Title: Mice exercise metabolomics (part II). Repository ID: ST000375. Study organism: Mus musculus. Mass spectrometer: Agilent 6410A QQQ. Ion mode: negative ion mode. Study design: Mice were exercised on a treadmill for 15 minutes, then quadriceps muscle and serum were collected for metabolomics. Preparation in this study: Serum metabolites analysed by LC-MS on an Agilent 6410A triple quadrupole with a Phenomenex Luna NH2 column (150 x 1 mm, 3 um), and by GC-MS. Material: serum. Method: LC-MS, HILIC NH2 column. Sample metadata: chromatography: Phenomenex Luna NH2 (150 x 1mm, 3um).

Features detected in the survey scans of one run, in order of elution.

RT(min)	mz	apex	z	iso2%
21.38	257.824	1.6e3	-	-
21.38	489.278	1.1e3	-	-
21.38	333.803	8.1e2	-	-
21.39	260.923	1.2e3	-	-
21.39	476.842	7.6e2	-	-
21.41	249.045	1.6e3	-	-
21.41	503.279	1.5e3	-	-
21.41	194.911	1.5e3	-	-
21.43	193.057	1.2e3	-	-
21.46	398.865	9.5e2	-	-
21.48	155.949	1.3e3	-	-
21.48	461.275	9.6e2	-	-
21.48	456.838	7.4e2	-	-
21.48	174.063	7.2e2	-	-
21.49	255.825	1.6e3	-	-
21.49	156.948	1.2e3	-	-
21.51	501.267	7.5e2	-	-
21.51	504.282	7.2e2	-	-
21.53	248.976	1.2e3	-	-
21.53	115.081	8.4e2	-	-
21.53	171.141	7.2e2	-	-
21.54	249.041	1.7e3	-	-
21.54	186.979	1.0e3	-	-
21.54	259.820	8.4e2	-	-
21.56	259.925	1.9e3	-	-
21.56	191.022	7.9e2	-	-
21.58	293.895	8.0e2	-	-
21.59	257.822	1.5e3	-	-
21.59	276.936	1.3e3	-	-
21.59	173.080	8.6e2	-	-
21.61	515.284	7.4e2	-	-
21.61	500.843	7.2e2	-	-
21.63	475.846	7.4e2	-	-
21.63	290.911	7.2e2	-	-
21.64	272.889	1.4e3	-	-
21.64	253.022	8.2e2	-	-
21.68	338.905	1.6e3	-	-
21.68	257.828	1.5e3	-	-
21.68	332.923	1.4e3	-	-
21.68	329.931	9.9e2	-	-
21.68	177.047	9.1e2	-	-
21.69	331.922	1.2e3	-	-
21.71	198.963	1.2e3	-	-
21.73	311.912	1.8e3	-	-
21.73	209.070	7.8e2	-	-
21.74	194.942	1.2e3	-	-
21.74	380.910	1.1e3	-	-
21.76	160.846	1.3e3	-	-
21.78	173.083	7.0e2	-	-
21.79	289.911	1.1e3	-	-
21.79	285.051	7.1e2	-	-
21.81	199.807	7.3e2	-	-
21.83	194.911	1.2e3	-	-
21.83	290.909	8.0e2	-	-
21.84	338.902	1.5e3	-	-
21.84	325.025	1.2e3	-	-
21.84	442.871	1.1e3	-	-
21.84	521.008	9.2e2	-	-
21.84	211.936	8.3e2	-	-
21.88	209.939	1.9e3	-	-
21.91	489.281	1.2e3	-	-
21.91	318.891	8.7e2	-	-
21.93	253.022	8.8e2	-	-
21.94	249.044	1.7e3	-	-
21.94	299.824	1.5e3	-	-
21.94	221.845	8.8e2	-	-
21.94	477.261	8.7e2	-	-
21.94	268.905	7.8e2	-	-
21.98	285.101	1.5e3	-	-
21.98	260.922	1.4e3	-	-
21.98	329.926	1.0e3	-	-
21.99	395.871	1.1e3	-	-
21.99	199.812	9.3e2	-	-
21.99	365.895	8.4e2	-	-
21.99	350.861	7.9e2	-	-
22.01	116.970	9.2e2	-	-
22.03	160.845	1.2e3	-	-
22.03	439.881	1.0e3	-	-
22.03	192.075	7.7e2	-	-
22.03	134.898	7.1e2	-	-
22.04	276.936	1.4e3	-	-
22.04	186.976	9.2e2	-	-
22.04	195.037	7.0e2	-	-
22.06	214.921	2.0e3	-	-
22.06	155.955	1.7e3	-	-
22.08	176.050	1.7e3	-	-
22.08	177.044	8.5e2	-	-
22.09	160.849	1.2e3	-	-
22.09	195.819	1.0e3	-	-
22.09	442.874	9.7e2	-	-
22.09	294.898	9.3e2	-	-
22.09	335.799	8.1e2	-	-
22.11	250.986	7.8e2	-	-
22.13	155.951	1.6e3	-	-
22.13	253.024	8.1e2	-	-
22.14	299.827	1.4e3	-	-
22.14	274.888	1.1e3	-	-
22.14	219.852	1.1e3	-	-
22.14	256.243	7.6e2	-	-
22.14	500.843	7.0e2	-	-
22.16	162.843	1.4e3	-	-
22.16	230.922	9.0e2	-	-
22.16	505.275	7.1e2	-	-
22.19	272.888	1.6e3	-	-
22.19	294.892	6.9e2	-	-
22.21	260.925	1.2e3	-	-
22.21	880.023	9.4e2	-	-
22.21	456.839	7.9e2	-	-
22.23	233.045	1.1e3	-	-
22.23	209.065	7.8e2	-	-
22.24	116.966	1.4e3	-	-
22.24	230.920	1.1e3	-	-
22.24	221.847	8.2e2	-	-
22.26	160.845	1.4e3	-	-
22.26	414.881	1.2e3	-	-
22.29	157.128	1.6e3	-	-
22.31	198.959	1.8e3	-	-
22.31	173.080	7.7e2	-	-
22.33	503.280	1.2e3	1	-
22.33	193.057	1.1e3	-	-
22.33	398.866	1.0e3	-	-
22.33	59.016	8.3e2	-	-
22.34	297.830	1.8e3	-	-
22.34	352.863	1.1e3	-	-
22.34	318.896	7.3e2	-	-
22.36	208.072	1.3e3	-	-
22.36	433.297	1.1e3	-	-
22.38	249.042	1.9e3	-	-
22.38	260.922	1.3e3	-	-
22.38	209.070	9.1e2	-	-
22.38	212.937	7.7e2	-	-
22.39	156.949	1.5e3	-	-
22.39	255.826	1.3e3	-	-
22.39	186.980	1.2e3	-	-
22.41	176.049	1.9e3	-	-
22.41	380.909	1.2e3	-	-
22.41	290.908	7.5e2	-	-
22.41	476.843	7.3e2	-	-
22.43	332.919	1.9e3	1	-
22.43	211.936	1.0e3	-	-
22.43	705.994	8.8e2	-	-
22.43	293.894	8.5e2	-	-
22.43	171.144	8.3e2	-	-
22.43	195.037	7.4e2	-	-
22.44	274.885	1.3e3	-	-
22.44	219.848	1.1e3	-	-
22.44	350.866	7.0e2	-	-
22.46	397.867	1.3e3	-	-
22.46	289.913	1.1e3	-	-
22.46	285.052	8.4e2	-	-
22.48	325.024	1.2e3	-	-
22.48	199.808	7.9e2	-	-
22.49	155.949	1.7e3	-	-
22.49	518.853	1.3e3	-	-
22.49	233.048	1.0e3	-	-
22.51	338.902	1.6e3	-	-
22.51	191.024	8.9e2	-	-
22.51	365.897	7.4e2	-	-
22.53	194.939	1.1e3	-	-
22.53	59.018	8.7e2	-	-
22.53	476.840	7.1e2	-	-
22.54	475.845	9.7e2	-	-
22.54	456.838	9.1e2	-	-
22.56	366.888	1.6e3	-	-
22.56	261.060	1.5e3	-	-
22.56	193.061	9.4e2	-	-
22.56	294.892	7.1e2	-	-
22.58	439.879	1.1e3	-	-
22.58	517.856	7.6e2	-	-
22.61	325.028	9.4e2	-	-
22.64	311.911	1.5e3	-	-
22.66	197.812	1.5e3	-	-
22.66	196.907	1.4e3	-	-
22.66	257.825	1.3e3	-	-
22.66	489.282	8.6e2	-	-
22.66	174.065	8.1e2	-	-
22.66	199.811	7.0e2	-	-
22.68	249.039	1.9e3	-	-
22.68	332.917	1.7e3	1	-
22.68	285.103	1.6e3	-	-
22.68	198.956	1.2e3	-	-
22.69	397.867	1.4e3	-	-
22.69	315.905	7.4e2	-	-
22.71	160.845	1.3e3	-	-
22.71	329.929	1.1e3	-	-
22.71	339.037	7.9e2	-	-
22.73	259.928	1.7e3	-	-
22.73	195.815	1.3e3	-	-
22.73	194.942	1.3e3	-	-
22.73	380.913	1.2e3	-	-
22.73	194.909	1.2e3	-	-
22.73	177.042	7.8e2	-	-
22.73	173.083	7.3e2	-	-
22.74	332.924	1.9e3	-	-
22.74	395.877	1.1e3	-	-
22.74	379.917	7.2e2	-	-
22.76	311.915	1.7e3	-	-
22.76	162.843	1.2e3	-	-
22.78	212.933	9.5e2	-	-
22.78	211.940	8.7e2	-	-
22.79	318.890	9.8e2	-	-
22.79	248.052	7.5e2	-	-
22.81	156.952	1.6e3	-	-
22.81	325.023	9.8e2	-	-
22.81	116.970	8.2e2	-	-
22.81	256.243	7.8e2	-	-
22.83	253.015	7.7e2	-	-
22.84	196.911	1.3e3	-	-
22.84	442.871	1.0e3	-	-
22.84	152.944	7.8e2	-	-
22.84	171.146	7.2e2	-	-
22.86	366.890	1.5e3	-	-
22.86	500.843	7.8e2	-	-
22.86	248.047	7.2e2	-	-
22.86	121.034	7.0e2	-	-
22.89	397.868	1.6e3	-	-
22.91	313.912	1.9e3	-	-
22.91	272.888	1.5e3	-	-
22.91	257.820	1.1e3	-	-
22.91	209.069	9.5e2	-	-
22.91	263.059	7.4e2	-	-
22.93	477.266	7.9e2	-	-
22.94	249.040	1.6e3	-	-
22.94	352.862	1.2e3	-	-
22.96	186.977	1.3e3	-	-
22.96	487.284	1.3e3	-	-
22.96	230.921	1.2e3	-	-
22.96	318.889	9.6e2	-	-
22.96	143.110	9.2e2	-	-
22.96	177.045	9.0e2	-	-
22.96	578.818	8.6e2	-	-
22.98	380.912	1.2e3	-	-
22.98	211.937	7.8e2	-	-
22.99	176.052	1.8e3	-	-
22.99	156.949	1.5e3	-	-
22.99	191.024	9.6e2	-	-
22.99	285.049	9.1e2	-	-
23.01	276.936	1.5e3	-	-
23.01	285.056	8.5e2	-	-
23.01	134.900	7.3e2	-	-
23.01	294.896	7.2e2	-	-
23.03	249.043	1.7e3	-	-
23.03	329.924	1.2e3	-	-
23.04	160.849	1.1e3	-	-
23.04	398.870	1.0e3	-	-
23.06	297.829	1.6e3	-	-
23.06	209.074	1.1e3	-	-
23.08	160.845	1.4e3	-	-
23.08	255.827	1.2e3	-	-
23.08	143.115	8.1e2	-	-
23.08	433.299	7.0e2	-	-
23.09	248.976	1.0e3	-	-
23.09	441.874	9.5e2	-	-
23.11	196.911	1.4e3	-	-
23.11	366.895	1.3e3	-	-
23.11	186.981	1.2e3	-	-
23.11	276.935	1.2e3	-	-
23.11	162.847	1.2e3	-	-
23.11	173.081	8.7e2	-	-
23.13	260.924	1.5e3	-	-
23.13	195.818	1.1e3	-	-
23.16	194.941	1.4e3	-	-
23.16	439.879	1.1e3	-	-
23.16	289.913	1.1e3	-	-
23.16	293.895	1.1e3	-	-
23.16	230.923	9.8e2	-	-
23.16	372.978	8.4e2	-	-
23.18	198.959	1.4e3	-	-
23.18	211.935	1.0e3	-	-
23.18	500.842	8.8e2	-	-
23.18	356.998	7.1e2	-	-
23.18	199.807	7.0e2	-	-
23.19	440.877	1.9e3	-	-
23.19	380.907	1.3e3	-	-
23.21	274.884	1.6e3	-	-
23.23	116.964	1.1e3	-	-
23.23	253.024	8.5e2	-	-
23.23	174.064	8.4e2	-	-
23.24	261.064	1.5e3	-	-
23.24	365.895	7.8e2	-	-
23.26	157.127	1.5e3	-	-
23.26	352.862	1.1e3	-	-
23.26	194.909	1.0e3	-	-
23.26	293.891	7.7e2	-	-
23.28	208.077	1.4e3	-	-
23.28	177.044	1.1e3	-	-
23.28	442.876	1.0e3	-	-
23.28	152.942	7.6e2	-	-
23.29	276.938	1.4e3	-	-
23.29	318.895	8.6e2	-	-
23.33	196.907	1.5e3	-	-
23.34	155.949	1.9e3	-	-
23.34	176.051	1.7e3	-	-
23.34	380.909	1.3e3	1	-
23.36	339.035	9.4e2	-	-
23.36	219.848	8.4e2	-	-
23.36	365.891	8.0e2	-	-
23.36	191.024	7.1e2	-	-
23.39	193.060	9.2e2	-	-
23.39	143.110	8.7e2	-	-
23.41	366.891	1.5e3	-	-
23.41	186.975	1.3e3	-	-
23.41	255.826	1.1e3	-	-
23.43	272.889	1.8e3	-	-
23.43	276.933	1.8e3	-	-
23.43	257.824	1.2e3	-	-
23.44	297.826	1.6e3	-	-
23.44	299.823	1.3e3	-	-
23.44	233.047	1.0e3	-	-
23.44	212.933	9.6e2	-	-
23.44	263.059	8.0e2	-	-
23.44	168.966	7.2e2	-	-
23.46	261.057	1.5e3	-	-
23.46	208.075	1.5e3	-	-
23.46	209.067	9.8e2	-	-
23.46	290.903	7.9e2	-	-
23.48	156.949	1.8e3	-	-
23.48	260.921	1.5e3	-	-
23.48	325.025	1.1e3	1	-
23.48	398.867	1.1e3	-	-
23.48	318.890	8.3e2	-	-
23.49	534.812	1.3e3	1	-
23.49	331.924	1.2e3	-	-
23.49	285.052	8.7e2	-	-
23.51	261.062	1.3e3	-	-
23.53	209.071	1.1e3	-	-
23.53	500.838	7.4e2	-	-
23.54	186.979	1.5e3	-	-
23.54	294.893	1.1e3	-	-
23.54	503.280	9.6e2	1	-
23.54	174.061	8.3e2	-	-
23.56	276.936	1.7e3	-	-
23.56	395.871	1.3e3	-	-
23.56	248.051	7.3e2	-	-
23.58	116.967	1.3e3	-	-
23.58	197.813	1.2e3	-	-
23.58	162.844	1.1e3	-	-
23.58	412.827	7.3e2	-	-
23.59	370.872	1.1e3	-	-
23.59	59.017	9.1e2	-	-
23.61	209.936	1.8e3	-	-
23.63	441.873	9.7e2	-	-
23.63	350.860	7.3e2	-	-
23.64	297.825	1.7e3	-	-
23.64	272.885	1.5e3	-	-
23.64	476.843	7.9e2	-	-
23.66	261.058	1.3e3	-	-
23.68	329.925	1.2e3	-	-
23.68	395.869	1.2e3	-	-
23.68	177.047	1.0e3	-	-
23.69	157.125	1.3e3	-	-
23.69	173.076	8.1e2	-	-
23.71	186.979	1.2e3	-	-
23.71	318.887	9.9e2	-	-
23.71	209.071	9.4e2	-	-
23.71	456.833	8.4e2	-	-
23.73	313.911	1.8e3	-	-
23.73	338.900	1.8e3	-	-
23.73	248.973	8.4e2	-	-
23.73	500.838	7.3e2	-	-
23.74	439.876	1.0e3	-	-
23.74	475.846	9.6e2	-	-
23.76	414.877	1.4e3	-	-
23.76	194.939	1.3e3	-	-
23.76	193.057	1.0e3	-	-
23.76	191.023	7.6e2	-	-
23.78	398.867	1.1e3	-	-
23.78	441.877	9.9e2	-	-
23.78	256.240	7.1e2	-	-
23.78	727.997	7.0e2	-	-
23.79	276.934	1.6e3	-	-
23.79	196.910	1.3e3	-	-
23.79	198.958	1.2e3	-	-
23.81	249.043	1.9e3	-	-
23.81	293.899	8.8e2	-	-
23.83	518.853	1.5e3	1	-
23.83	325.020	1.1e3	-	-
23.83	395.872	9.6e2	-	-
23.83	143.109	7.8e2	-	-
23.84	155.951	1.9e3	-	-
23.84	290.909	8.3e2	-	-
23.84	350.863	8.1e2	-	-
23.86	442.872	1.1e3	-	-
23.86	414.879	1.0e3	-	-
23.86	253.020	1.0e3	-	-
23.93	313.956	1.4e3	-	-
23.93	276.973	1.2e3	-	-
23.93	173.103	8.5e2	-	-
23.94	297.867	1.5e3	-	-
23.94	272.925	1.4e3	-	-
23.94	193.083	9.6e2	-	-
23.94	197.839	9.1e2	-	-
23.94	352.909	9.0e2	-	-
23.96	274.923	1.5e3	-	-
23.96	156.970	1.4e3	-	-
23.96	116.979	1.1e3	-	-
24.01	476.841	8.0e2	-	-
24.01	211.936	7.0e2	-	-
24.03	214.918	1.8e3	-	-
24.03	332.919	1.8e3	-	-
